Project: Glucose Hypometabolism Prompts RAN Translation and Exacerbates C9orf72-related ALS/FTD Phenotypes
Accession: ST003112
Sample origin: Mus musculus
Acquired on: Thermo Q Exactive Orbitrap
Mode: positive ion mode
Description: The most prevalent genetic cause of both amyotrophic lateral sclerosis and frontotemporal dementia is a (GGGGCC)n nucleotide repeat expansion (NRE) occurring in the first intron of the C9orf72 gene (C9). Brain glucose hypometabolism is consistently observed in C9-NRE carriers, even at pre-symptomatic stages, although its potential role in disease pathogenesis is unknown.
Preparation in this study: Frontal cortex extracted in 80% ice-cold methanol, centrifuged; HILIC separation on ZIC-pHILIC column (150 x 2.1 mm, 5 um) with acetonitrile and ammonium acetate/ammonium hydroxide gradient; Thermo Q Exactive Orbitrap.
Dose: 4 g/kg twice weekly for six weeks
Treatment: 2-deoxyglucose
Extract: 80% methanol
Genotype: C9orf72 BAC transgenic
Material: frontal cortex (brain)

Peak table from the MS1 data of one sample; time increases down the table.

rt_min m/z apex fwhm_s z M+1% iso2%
6.62 201.038 2.0e5 8 - - -
6.62 146.081 1.6e5 10 - - -
6.62 189.078 1.5e5 9 - - -
6.62 412.167 9.5e4 13 - - -
6.62 167.083 6.5e4 9 - - -
6.62 258.130 5.3e4 8 - - -
6.62 161.107 4.5e4 13 - - -
6.62 312.992 4.3e4 11 - - -
6.62 138.127 4.0e4 9 - - -
6.62 188.082 3.7e4 5 - - -
6.64 86.096 2.7e5 8 - - -
6.64 212.102 9.2e4 9 - - -
6.64 100.112 8.2e4 22 - - -
6.64 151.144 7.8e4 6 - - -
6.64 226.090 7.0e4 11 - - -
6.64 227.138 5.2e4 14 - - -
6.64 142.097 4.8e4 11 - - -
6.64 186.061 3.9e4 8 - - -
6.64 131.117 3.6e4 64 - - -
6.66 363.704 2.2e5 22 2 41 -
6.66 160.133 8.9e4 11 - - -
6.66 117.102 7.4e4 22 - - -
6.66 124.039 6.4e4 86 - - -
6.66 164.143 5.7e4 82 - - -
6.66 139.122 5.0e4 22 - - -
6.66 198.139 4.5e4 15 - - -
6.66 156.101 4.3e4 17 - - -
6.68 174.148 1.4e5 24 - - -
6.68 204.086 6.4e4 16 - - -
6.68 630.306 4.7e4 11 - - -
6.68 119.060 4.1e4 32 - - -
6.71 132.095 7.8e4 15 - - -
6.71 533.323 6.1e4 11 - - -
6.71 191.163 4.4e4 26 - - -
6.71 183.061 4.1e4 35 - - -
6.73 102.091 2.7e5 10 - - -
6.73 85.028 2.4e5 14 - - -
6.73 154.086 1.1e5 20 - - -
6.73 228.231 7.5e4 15 - - -
6.73 166.051 5.9e4 19 - - -
6.75 416.190 1.1e5 12 - - -
6.75 211.111 7.8e4 14 - - -
6.75 263.156 7.5e4 10 - - -
6.75 385.073 6.7e4 6 - - -
6.77 226.104 2.8e5 10 - - -
6.77 145.049 2.6e5 15 - - -
6.77 268.111 2.0e5 11 - - -
6.77 112.075 1.2e5 16 - - -
6.77 162.098 1.0e5 10 - - -
6.77 326.125 8.6e4 9 - - -
6.77 407.237 7.4e4 6 - - -
6.77 289.135 6.7e4 10 - - -
6.77 507.167 6.0e4 7 - - -
6.77 110.060 5.9e4 5 - - -
6.77 363.123 4.7e4 12 - - -
6.77 344.097 4.7e4 11 - - -
6.77 226.047 4.5e4 32 - - -
6.79 431.181 2.7e5 10 - - -
6.79 303.071 1.2e5 12 - - -
6.79 299.243 8.5e4 5 - - -
6.81 112.050 1.9e5 17 - - -
6.81 206.100 1.6e5 12 - - -
6.81 222.004 1.4e5 37 - - -
6.81 106.086 1.2e5 11 - - -
6.81 127.072 9.3e4 12 - - -
6.83 199.038 1.3e5 36 - - -
6.83 88.112 1.1e5 26 - - -
6.83 224.127 7.6e4 24 - - -
6.83 124.075 6.9e4 11 - - -
6.83 301.186 6.2e4 9 - - -
6.83 165.086 5.9e4 11 - - -
6.83 438.172 4.0e4 10 - - -
6.85 132.107 1.4e5 6 - - -
6.85 231.059 1.2e5 9 - - -
6.85 186.112 8.7e4 10 - - -
6.85 167.048 7.1e4 17 - - -
6.85 142.086 5.0e4 16 - - -
6.85 122.547 4.3e4 15 - - -
6.85 148.060 4.0e4 10 - - -
6.87 160.096 1.6e5 14 - - -
6.87 321.200 9.5e4 7 - - -
6.87 217.154 8.9e4 12 - - -
6.87 216.108 6.8e4 10 - - -
6.87 89.059 6.6e4 15 - - -
6.87 104.992 6.3e4 9 - - -
6.87 188.164 4.2e4 11 - - -
6.87 242.052 4.2e4 6 - - -
6.87 146.117 4.0e4 16 - - -
6.87 156.076 3.5e4 13 - - -
6.87 154.072 3.4e4 9 - - -
6.89 191.048 3.2e5 7 - - -
6.89 257.095 1.7e5 9 - - -
6.89 473.183 1.6e5 9 - - -
6.89 313.050 1.6e5 7 - - -
6.89 108.080 1.5e5 57 - - -
6.89 209.077 9.3e4 7 - - -
6.89 235.114 7.0e4 11 - - -
6.89 185.021 6.0e4 36 - - -
6.89 162.148 6.0e4 12 - - -
6.89 118.078 5.7e4 11 - - -
